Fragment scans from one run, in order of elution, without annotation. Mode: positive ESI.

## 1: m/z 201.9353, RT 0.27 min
strong (>30%): 201.9340
medium (5-30%): 84.0801 86.0991 112.1116 114.8935 129.1405 140.9132
weak (<5%): 130.1359

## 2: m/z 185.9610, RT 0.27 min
strong (>30%): 185.9601
medium (5-30%): 124.9362
weak (<5%): 112.8997 116.8912 124.9993 144.0142

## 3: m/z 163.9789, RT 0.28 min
strong (>30%): 163.9787
medium (5-30%): 120.9670
weak (<5%): 104.0700 120.9417 122.9699 146.0801 162.1212

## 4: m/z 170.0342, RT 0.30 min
strong (>30%): 170.0352
medium (5-30%): 124.0872 152.0240
weak (<5%): 110.0538 110.0742 128.0154 146.0231 147.0249 151.0441

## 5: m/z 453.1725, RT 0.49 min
strong (>30%): 132.1024 212.0559 322.0775
medium (5-30%): 84.0444 86.0966 137.0462 148.0586 194.0446 240.0488 258.0645 276.0743 286.0579 304.0695 323.0748

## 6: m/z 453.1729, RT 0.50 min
strong (>30%): 132.1026 258.0612 322.0791
medium (5-30%): 137.0466 147.1169 148.0659 194.0433 212.0585 222.0435 240.0564 286.0574 304.0639 323.0846 434.0843

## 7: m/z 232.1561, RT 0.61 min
strong (>30%): 85.0292 208.9752 232.1580
medium (5-30%): 125.9586 129.0237 144.9569 162.9668 163.9675 173.0813 178.9714 190.9613 211.0139 213.0125 219.9498

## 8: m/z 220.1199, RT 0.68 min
strong (>30%): 220.1220
medium (5-30%): 90.0576 98.0233 120.0790 132.1067 154.9372 161.0222 163.1151 172.9533 192.9850 202.0538 202.1061 203.0584 203.0758

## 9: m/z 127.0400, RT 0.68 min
strong (>30%): 84.9582 127.0418
medium (5-30%): 84.0834 102.9711 110.9798 115.0305 124.0328

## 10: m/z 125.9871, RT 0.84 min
strong (>30%): 84.9607 124.0392
medium (5-30%): 97.0258 100.9936 102.9759

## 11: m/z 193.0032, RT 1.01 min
strong (>30%): 193.0019
medium (5-30%): 109.0654 118.9427 128.0155 128.9895 130.9721 137.0122 163.9697 164.9585 165.0125 174.9927 180.9796 181.9793 183.0171

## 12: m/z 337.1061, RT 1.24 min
strong (>30%): 337.1071
medium (5-30%): 158.1037 164.0081 174.9704 190.9967 201.8128 249.9956 260.9612 262.9110 263.9933 274.9709 291.0068 292.9867 311.9386

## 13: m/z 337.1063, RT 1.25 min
strong (>30%): 337.1053
medium (5-30%): 112.9933 158.0491 180.0893 222.9408 240.8373 256.0126 260.9805 262.9180 280.0026 289.9228 296.0386 318.3177 335.2345

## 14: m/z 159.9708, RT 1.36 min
strong (>30%): 97.9690 113.9646 159.9683
medium (5-30%): 99.0839 113.9139 131.9748 132.9572 141.0960 141.9267 141.9588 145.9794 148.9678 149.0336 150.0030

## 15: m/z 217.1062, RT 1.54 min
strong (>30%): 217.1086
medium (5-30%): 86.0994 90.0524 162.0147 167.0203 184.0970 188.0070 192.9946 193.0791 199.0499 201.0716 202.0671 202.1101 208.0568

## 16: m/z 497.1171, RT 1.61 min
strong (>30%): 136.0628 348.0704 428.0393 497.1202
medium (5-30%): 130.0491 177.0355 184.1028 200.1345 205.0807 293.1014 329.1179 429.0434 437.1598 494.2800

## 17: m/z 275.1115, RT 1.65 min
strong (>30%): 275.1110
medium (5-30%): 84.0441 85.0283 86.0939 88.0366 103.0135 120.0594 130.0518 157.1328 179.9740 189.0431 189.0829 256.1297 273.1183

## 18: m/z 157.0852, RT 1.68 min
strong (>30%): 157.0844
medium (5-30%): 83.0472 95.0900 100.9462 112.1143 114.0901 116.9737 128.9546 130.9244 136.0267

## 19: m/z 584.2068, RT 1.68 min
strong (>30%): 231.0432 325.0995 584.2078
medium (5-30%): 129.1006 149.0748 177.0331 181.0493 257.0781 293.1005 308.0782 326.1003 437.1508 454.1422 455.1517

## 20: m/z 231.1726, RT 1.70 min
strong (>30%): 231.1729
medium (5-30%): 84.0813 85.0302 86.0960 87.0238 98.0601 120.0816 132.1049 160.9781 171.0911 184.0945 185.1547 189.0908 195.1406

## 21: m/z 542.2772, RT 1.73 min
strong (>30%): 542.2806
medium (5-30%): 115.0898 127.0887 129.1038 141.1036 169.0987 406.7218 506.7620 539.2747 540.7551
weak (<5%): 359.1600 412.8853 507.2555 540.5313

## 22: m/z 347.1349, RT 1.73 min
strong (>30%): 347.1329
medium (5-30%): 129.1058 130.0516 136.0620 170.0812 177.0299 212.0899
weak (<5%): 84.0378 120.0810 168.1006 200.1259 253.0860 324.1517 327.1167

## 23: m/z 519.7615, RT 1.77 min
strong (>30%): 148.0602 157.1338 185.1319 314.1725 482.2643 519.7608
medium (5-30%): 86.0952 102.0564 195.1125 199.1070 209.0948 410.2052 427.7031 460.2069

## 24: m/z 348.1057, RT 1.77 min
strong (>30%): 76.0387 86.0966 130.0524 136.0621 170.0806 247.0281 284.0895 311.0858 348.1021
medium (5-30%): 102.0391 175.1174 180.0640 219.0137 256.1272

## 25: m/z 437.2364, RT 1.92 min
strong (>30%): 437.2394
medium (5-30%): 86.0910 101.0704 107.0520 126.0172 147.0838 158.1160 235.9212 281.2023 382.1712 427.5125 427.9111 435.1694 435.2038

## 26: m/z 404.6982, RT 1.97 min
strong (>30%): 86.0969 132.1024
medium (5-30%): 84.0440 120.0808 155.1188 165.1047 171.0817 217.0839 246.1438 331.1358 339.1544 363.1701 403.1626 404.6929

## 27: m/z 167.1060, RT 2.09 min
strong (>30%): 167.1046
medium (5-30%): 84.9600 97.0170 125.9891 126.9746 150.0548 151.0867 164.9923

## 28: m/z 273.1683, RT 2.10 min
strong (>30%): 273.1685
medium (5-30%): 115.0755 123.0438 132.0096 141.9891 144.1047 172.0579 172.1350 198.1002 238.0383 238.1675 251.0506 251.1000 255.1343

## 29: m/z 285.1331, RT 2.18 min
strong (>30%): 285.1329
medium (5-30%): 157.0156 198.0638 231.0966 267.1433 268.1452
weak (<5%): 108.0458 172.1165 173.0318 238.1485 245.0065 258.1549 261.0490 265.0707

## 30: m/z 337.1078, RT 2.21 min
strong (>30%): 337.1047
medium (5-30%): 120.0842 123.0837 125.0218 146.9227 147.0676 147.1124 158.0981 223.1465 248.9822 275.2129 317.1874 328.0804 335.1482

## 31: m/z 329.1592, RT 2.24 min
strong (>30%): 329.1603
medium (5-30%): 92.0606 134.9839 149.0658 149.0969 155.0694 185.0470 209.0662 215.1097 232.1616 241.0215 289.1432 292.1068 311.1583

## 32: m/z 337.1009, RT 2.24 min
strong (>30%): 337.1046
medium (5-30%): 137.0704 164.0743 166.0885 168.9822 196.0290 202.0914 221.1166 252.9324 263.0933 266.9545 281.9942 313.0399 314.0530

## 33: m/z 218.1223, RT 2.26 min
strong (>30%): 218.1224
medium (5-30%): 89.9280 95.0880 114.1266 137.1215 166.1598 167.0467 172.1115 179.0253 188.1464 201.0902
weak (<5%): 129.0231 135.9181 173.1171

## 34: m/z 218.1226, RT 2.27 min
strong (>30%): 218.1232
medium (5-30%): 82.0750 95.0911 114.1260 130.0916 131.9775 136.0754 140.1466 146.1689 156.0090 177.0107 193.0219 201.0943 216.1736

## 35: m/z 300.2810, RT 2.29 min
strong (>30%): 300.2814
medium (5-30%): 121.1042 132.1020 140.1417 141.1326 148.0597 158.0154 179.1077 195.7909 231.1033 243.0604 259.0134 263.7339 281.1765

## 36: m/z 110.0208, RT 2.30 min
strong (>30%): 87.0055 96.0092 99.0153
medium (5-30%): 90.0074 90.9463 98.0202 105.0150

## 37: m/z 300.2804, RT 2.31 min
strong (>30%): 140.1471 300.2779
medium (5-30%): 86.0932 141.1465 171.1275 183.1045 187.9619 209.1493 235.1720 263.7391 281.0749 282.1250 284.0258 287.1465

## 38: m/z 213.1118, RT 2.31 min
strong (>30%): 213.1078
medium (5-30%): 84.9663 121.1055 125.1174 144.0015 144.9839 145.1060 149.9456 162.0068 165.0736 174.9908 200.0440 209.9599
weak (<5%): 125.9834

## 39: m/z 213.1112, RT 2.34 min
strong (>30%): 213.1110
medium (5-30%): 84.9576 125.9874 141.0770 142.0224 158.0254 180.0042 207.0212
weak (<5%): 113.1354 121.0283 144.1022 151.0387 167.9525 177.0837

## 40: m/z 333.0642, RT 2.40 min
strong (>30%): 333.0677
medium (5-30%): 93.0718 139.1145 149.0604 177.0701 184.9404 235.0507 241.1088 254.9909 256.9906 261.0607 262.9411 265.0865 316.8275

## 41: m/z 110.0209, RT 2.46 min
strong (>30%): 87.0053 96.0105
medium (5-30%): 78.0010 98.0121 99.0131

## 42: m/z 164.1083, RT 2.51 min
strong (>30%): 164.1098
medium (5-30%): 94.0625 123.0173
weak (<5%): 95.0194 95.0594 96.0823 139.9845 146.0993 162.0679

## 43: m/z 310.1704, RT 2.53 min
strong (>30%): 138.0234 198.0461 310.1710

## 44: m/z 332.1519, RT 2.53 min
strong (>30%): 160.0054 332.1527
medium (5-30%): 85.0305 149.0627 220.0271
weak (<5%): 155.1385 159.1187 203.0137 210.0989 221.0882 265.0745 310.1564 313.0176 330.1712

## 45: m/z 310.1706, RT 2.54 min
strong (>30%): 138.0232 198.0454 310.1696
weak (<5%): 120.0130 140.0197 199.0522

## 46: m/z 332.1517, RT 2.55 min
strong (>30%): 160.0063 332.1511
medium (5-30%): 128.0662 149.0567 174.0792 200.1221 220.0283 220.0846 247.0265 249.0798 296.0221 304.1358 308.2141 315.9719

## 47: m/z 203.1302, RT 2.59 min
strong (>30%): 203.1312
medium (5-30%): 86.0976 107.0878 111.1169 133.0674 164.0950 167.0340 169.0634 176.1070 180.0888 183.0261 185.1192 197.0293 199.9935

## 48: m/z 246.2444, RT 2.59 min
strong (>30%): 246.2466
medium (5-30%): 102.0619 102.9659 120.0830 123.1153 128.0630 135.0048 163.1138 174.9872 176.0672 184.9986 199.9944 214.1984 225.0702

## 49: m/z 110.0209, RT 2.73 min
strong (>30%): 86.0142 96.0106 105.0111
medium (5-30%): 86.9984 87.0664 98.0165 100.0139 105.9014

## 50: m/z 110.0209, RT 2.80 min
strong (>30%): 87.0023 96.0108 99.0132
medium (5-30%): 78.0001 88.0062 95.9150 98.0156 107.1134 108.0145

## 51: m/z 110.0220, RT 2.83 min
strong (>30%): 87.0022 96.0105 110.0224
medium (5-30%): 86.0086 90.9489 105.0199 107.0179 108.0196

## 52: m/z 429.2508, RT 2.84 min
strong (>30%): 209.1211 237.1154 293.1779 411.2423
medium (5-30%): 153.0581 163.0368 181.0509 191.1125 192.1138 219.1039 238.1129 294.1753 395.2504 411.2011

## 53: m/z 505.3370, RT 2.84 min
strong (>30%): 505.3380
medium (5-30%): 199.9999 431.0902
weak (<5%): 216.1010 238.1748 246.8460 289.0307 293.0796 302.9571 318.1043 389.1627 417.9760 463.2350 503.1708

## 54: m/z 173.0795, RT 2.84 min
strong (>30%): 150.0168 173.0799
medium (5-30%): 84.9589 111.1206 131.9268 132.8934 149.9445 152.0567 154.0223 156.9729 158.0646 168.0078 169.9932 171.0357

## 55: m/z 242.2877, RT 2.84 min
strong (>30%): 242.2849
medium (5-30%): 128.0795 153.0917 156.1258 158.0455 178.0524 183.0220 183.1288 218.1758 236.9268

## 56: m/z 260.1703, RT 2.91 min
strong (>30%): 260.1688
medium (5-30%): 87.0290 128.9824 133.0639 146.9943 149.0140 157.1803 184.9913 203.0997 214.1609 224.0284 226.0295 244.1492 251.0807

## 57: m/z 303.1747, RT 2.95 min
strong (>30%): 200.1488 303.1751
medium (5-30%): 142.1553 157.0176 183.1246 190.9463 200.1695 201.1494 218.9725 254.1207 284.2573 286.1476 301.0717 301.2951

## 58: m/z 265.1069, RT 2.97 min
strong (>30%): 265.1052
medium (5-30%): 109.1028 125.9642 177.0087 180.9381 184.0466 195.9954 203.0611 216.0744 244.1136 245.1086 246.0521 247.1396 254.7117

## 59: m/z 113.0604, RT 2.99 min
strong (>30%): 113.0608
medium (5-30%): 78.0132 107.0139
weak (<5%): 99.0204

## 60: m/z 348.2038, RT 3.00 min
strong (>30%): 113.0605
medium (5-30%): 123.0551 136.0628 195.9791 197.9345 217.0157 225.1628 307.2697 311.0086 333.1882 337.0387
weak (<5%): 99.0810 114.0609 302.8732

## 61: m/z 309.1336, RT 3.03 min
strong (>30%): 309.1302
medium (5-30%): 76.0228 115.0386 136.0608 141.0630 156.0378 175.0796 183.0105 189.9877 202.1253 274.9830 276.0669 300.6856 303.1135

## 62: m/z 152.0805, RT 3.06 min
strong (>30%): 128.0226 129.0626 138.0674 152.0832
medium (5-30%): 97.9949 101.0193 105.0346 110.0388 117.0439 138.0220 140.0230 146.0265 147.0303 147.0789

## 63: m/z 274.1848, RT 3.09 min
strong (>30%): 274.1869
medium (5-30%): 86.0992 87.0273 170.1889 171.1964 178.0247 187.0049 200.9917 228.1853 229.1978 233.9954 235.0741 257.1564 258.1649

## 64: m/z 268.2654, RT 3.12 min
strong (>30%): 268.2623
medium (5-30%): 86.0566 87.0035 98.0979 100.0752 132.0442 144.0829 152.9841 209.1175 212.1483 231.0145 245.1036 245.2048 254.1182

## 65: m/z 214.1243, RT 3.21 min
strong (>30%): 186.1292 214.1259
medium (5-30%): 79.0584 84.9617 111.1192 135.1215 145.0885 146.0944 158.0990 168.0596 172.0804 182.0908 186.0869 187.1373

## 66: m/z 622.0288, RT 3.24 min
strong (>30%): 622.0321
medium (5-30%): 540.0092
weak (<5%): 209.0408 225.9324 246.9252 247.9284 272.9383 287.9491 290.9220 331.9631 411.9929 437.6796 455.9855 577.6231

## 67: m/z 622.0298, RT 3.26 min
strong (>30%): 622.0330
medium (5-30%): 540.0076
weak (<5%): 245.9406 269.9354 302.0178 333.9326 351.9673 354.1880 393.9724 475.9947 477.9904 479.9142 566.6462 591.9636

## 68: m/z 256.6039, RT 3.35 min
strong (>30%): 107.0876 135.0823 225.0243 245.0961
medium (5-30%): 119.0857 133.0661 136.0842 163.0549 178.0614 186.0513 209.0358 224.0313 251.0376 254.0949

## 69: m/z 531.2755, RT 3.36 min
strong (>30%): 119.0861
medium (5-30%): 120.0900 133.0660 135.0801 263.1288 397.2020 531.2743
weak (<5%): 118.0875

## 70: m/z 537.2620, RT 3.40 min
strong (>30%): 104.1086 119.0850 123.0528 415.2143
medium (5-30%): 130.0544 135.0813 136.0830 184.0757 372.9732 416.1905 416.2197 460.7021 468.3053 534.4091

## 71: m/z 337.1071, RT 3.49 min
strong (>30%): 337.1055
medium (5-30%): 124.0569 133.0865 142.0448 163.1048 192.9050 196.9929 264.9896 294.0805 298.2881 301.1273 307.9767 322.2378 335.1890

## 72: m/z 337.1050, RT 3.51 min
strong (>30%): 337.1055
medium (5-30%): 89.0603 127.0280 159.1159 171.1183 218.9996 224.2382 239.9883 282.2437 296.1169 330.9059 331.6841 334.1812 335.2326

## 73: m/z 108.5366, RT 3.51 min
strong (>30%): 78.0016 87.0033 95.0075 96.0093

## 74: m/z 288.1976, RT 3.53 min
strong (>30%): 125.0911 149.1365 168.1519 169.0539 178.0595 184.0747 200.1462 215.1629 227.9815 236.0846 264.0163 273.0067 276.1390 286.2784

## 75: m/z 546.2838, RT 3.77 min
strong (>30%): 184.0746 361.2782 505.2307 544.3417
medium (5-30%): 88.0396 106.0518 296.2418 367.1967 399.2634 487.2246 503.1801 506.2350 521.2003 546.2806

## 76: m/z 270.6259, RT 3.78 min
strong (>30%): 133.0346 136.9310 137.0497 140.0085 154.9406 164.9548 172.9528 190.9624 197.0852 199.0603 210.9671 211.1418 228.9840 241.1467

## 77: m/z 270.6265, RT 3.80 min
strong (>30%): 80.9492 136.9326 154.9409 172.9502 190.9501 195.0192 198.1294 200.0853 206.0731 210.9657 229.0648 246.9976 248.1356 253.2591

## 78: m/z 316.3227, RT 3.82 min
strong (>30%): 296.2961 314.3077 316.3243
medium (5-30%): 106.0858 149.0617 187.1134 297.2996 299.3134
weak (<5%): 154.9451 298.3078 314.2528

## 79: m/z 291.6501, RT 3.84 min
strong (>30%): 93.0713 104.1059 112.9925 162.9446 184.0742 192.9652 198.9691 228.0563 229.9243 240.1005 251.1109 252.0000 274.2030 289.9196

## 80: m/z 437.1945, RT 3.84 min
strong (>30%): 437.1939
medium (5-30%): 133.0662 140.0707 174.8834 269.0566 292.1529 303.1395 311.0991 356.1413 373.0820 383.8696 415.0307 415.2095 424.1452

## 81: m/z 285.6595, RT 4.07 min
strong (>30%): 112.9902 125.0034 131.0070 136.9322 167.0521 184.0775 186.0742 198.9715 228.9827 231.0390 265.1323 267.8006 277.1625
medium (5-30%): 243.1419

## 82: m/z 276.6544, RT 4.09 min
strong (>30%): 93.0581 104.1055 118.9207 127.1401 162.9473 172.9407 172.9550 180.9594 184.0732 188.9248 207.1155 228.9676 234.1398 240.0386

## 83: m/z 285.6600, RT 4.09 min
strong (>30%): 184.0761 198.9738 277.1586
medium (5-30%): 81.0736 104.1066 149.0110 162.9446 212.1069 216.9807 217.9906 228.1339 240.0958 268.1240 276.8789

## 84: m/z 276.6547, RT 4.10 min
strong (>30%): 81.0698 95.0885 104.1038 109.1037 118.9202 124.9993 131.0038 167.0408 169.1496 184.0734 192.0840 228.9725 235.1461 256.0072

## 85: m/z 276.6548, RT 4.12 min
strong (>30%): 99.0833 104.1061 118.9232 125.0046 131.0026 158.0440 162.9435 195.9383 196.9161 230.0011 235.1729 240.1043 256.0001 275.1267

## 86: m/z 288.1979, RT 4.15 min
strong (>30%): 184.0728 242.1903 270.1852 277.1611 286.1628 286.3090
medium (5-30%): 112.9884 139.0354 212.1506 216.9840 267.8864 268.1642 269.2784 276.8794

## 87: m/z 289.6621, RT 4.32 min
strong (>30%): 97.1038 136.9348 148.1113 156.9537 164.1104 170.9168 184.0732 214.9452 228.9730 240.1000 251.1329 256.0075 272.2039 279.1581

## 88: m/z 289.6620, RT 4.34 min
strong (>30%): 81.0730 94.0635 109.0985 125.0954 170.9180 184.0755 214.9494 255.8205 256.0040 258.0715 270.9654 272.2031 273.2082 281.2424

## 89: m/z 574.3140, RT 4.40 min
strong (>30%): 184.0739 389.3071 574.3081
medium (5-30%): 124.9940 155.0153 173.0208 187.1512 390.3100 403.3022 469.2777 525.2252 541.7653 556.3098 572.3688

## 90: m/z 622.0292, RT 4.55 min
strong (>30%): 622.0317
medium (5-30%): 184.0711 393.9721 456.0019 619.3550
weak (<5%): 212.9220 264.2706 309.9514 331.9593 336.9566 365.3010 456.9919 514.2457 558.0148

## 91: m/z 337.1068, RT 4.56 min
strong (>30%): 337.1057
medium (5-30%): 186.9718 190.9693 201.9962 238.2142 239.0066 241.0256 257.2512 261.0221 276.8227 288.0706 313.9104 317.2199 335.1104

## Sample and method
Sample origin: Mus musculus
Mass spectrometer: Bruker impact HD (Q-TOF)
Time: embryonic day 17.5
Material: fetal brain
Dataset: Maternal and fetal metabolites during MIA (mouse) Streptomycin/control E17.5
